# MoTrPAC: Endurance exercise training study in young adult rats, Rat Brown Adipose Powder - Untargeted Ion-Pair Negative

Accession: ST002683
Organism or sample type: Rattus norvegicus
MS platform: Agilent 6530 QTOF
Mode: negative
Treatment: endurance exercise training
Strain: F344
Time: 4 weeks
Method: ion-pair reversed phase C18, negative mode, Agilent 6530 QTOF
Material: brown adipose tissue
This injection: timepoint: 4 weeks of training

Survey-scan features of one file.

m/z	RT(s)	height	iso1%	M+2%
171.077	400	3.5e3	-	-
387.022	400	3.5e3	-	-
305.024	400	3.4e3	-	-
128.036	400	2.7e3	-	-
434.949	400	2.4e3	-	-
481.025	400	2.3e3	-	-
466.988	400	2.1e3	-	-
417.006	400	2.1e3	-	-
103.041	401	4.3e3	-	-
520.995	401	2.9e3	-	-
483.025	401	2.1e3	-	-
453.019	402	1.1e4	-	-
274.992	402	7.5e3	-	-
356.996	402	7.2e3	-	-
432.984	402	6.3e3	-	-
397.079	402	4.8e3	-	-
550.992	402	4.0e3	-	-
283.021	402	4.0e3	-	-
310.925	402	3.4e3	-	-
388.939	402	3.0e3	-	-
490.969	402	2.4e3	-	-
484.960	403	9.2e3	-	-
478.948	403	4.5e3	-	-
335.013	403	4.3e3	-	-
672.941	403	3.7e3	-	-
408.967	403	3.0e3	-	-
647.014	403	2.6e3	-	-
447.007	403	2.6e3	-	-
560.951	403	2.4e3	-	-
1044.966	403	2.3e3	-	-
948.948	403	2.2e3	-	-
468.988	403	2.1e3	-	-
328.997	404	7.5e3	-	-
1022.984	404	6.0e3	27	-
819.027	404	4.9e3	-	-
650.960	404	4.0e3	-	-
844.955	404	3.7e3	-	-
1185.037	404	3.6e3	-	-
437.056	404	3.5e3	-	-
1134.970	404	3.3e3	-	-
1013.022	404	2.4e3	-	-
496.917	404	2.3e3	-	-
1007.008	404	2.3e3	-	-
298.886	404	2.3e3	-	-
226.926	404	2.3e3	-	-
363.033	404	2.3e3	-	-
828.990	405	8.3e3	-	-
742.968	405	8.2e3	28	52
797.046	405	8.2e3	-	-
470.901	405	6.6e3	-	-
991.041	405	6.2e3	27	-
400.937	405	5.0e3	-	-
994.987	405	4.5e3	-	-
592.936	405	4.2e3	-	-
1188.980	405	4.1e3	-	-
178.885	405	4.1e3	-	-
1179.020	405	3.7e3	-	-
666.059	405	3.5e3	-	-
985.025	405	3.0e3	-	-
1083.987	405	2.7e3	-	-
570.282	405	2.7e3	-	-
286.948	406	1.1e4	10	52
268.978	406	9.9e3	-	-
746.979	406	9.6e3	19	-
1112.989	406	9.2e3	33	20
914.981	406	8.9e3	-	-
1108.978	406	7.3e3	-	-
1016.969	406	7.0e3	29	-
250.973	406	5.9e3	-	-
936.964	406	5.1e3	30	56
822.971	406	4.6e3	-	-
1194.998	406	4.6e3	-	-
1110.981	406	4.5e3	31	-
464.924	406	4.3e3	-	-
1130.959	406	4.3e3	38	74
468.900	406	4.3e3	49	-
458.962	406	3.7e3	-	-
1034.941	406	3.7e3	-	-
764.950	406	3.7e3	-	-
1119.001	406	3.6e3	32	-
916.982	406	3.5e3	-	-
636.937	406	2.7e3	-	-
467.902	406	2.7e3	-	-
668.931	406	2.6e3	-	-
272.953	406	2.5e3	-	-
472.904	406	2.4e3	-	-
642.916	406	2.4e3	-	-
460.958	406	2.3e3	-	-
840.945	406	2.3e3	-	-
534.187	406	2.3e3	-	-
594.936	406	2.2e3	-	-
925.008	407	9.6e3	-	-
574.964	407	6.4e3	-	-
940.974	407	5.4e3	-	-
656.974	408	6.9e3	17	-
752.995	408	5.1e3	26	-
341.005	408	4.9e3	-	-
380.976	408	4.8e3	-	-
420.923	408	4.4e3	-	-
580.982	408	3.6e3	-	-
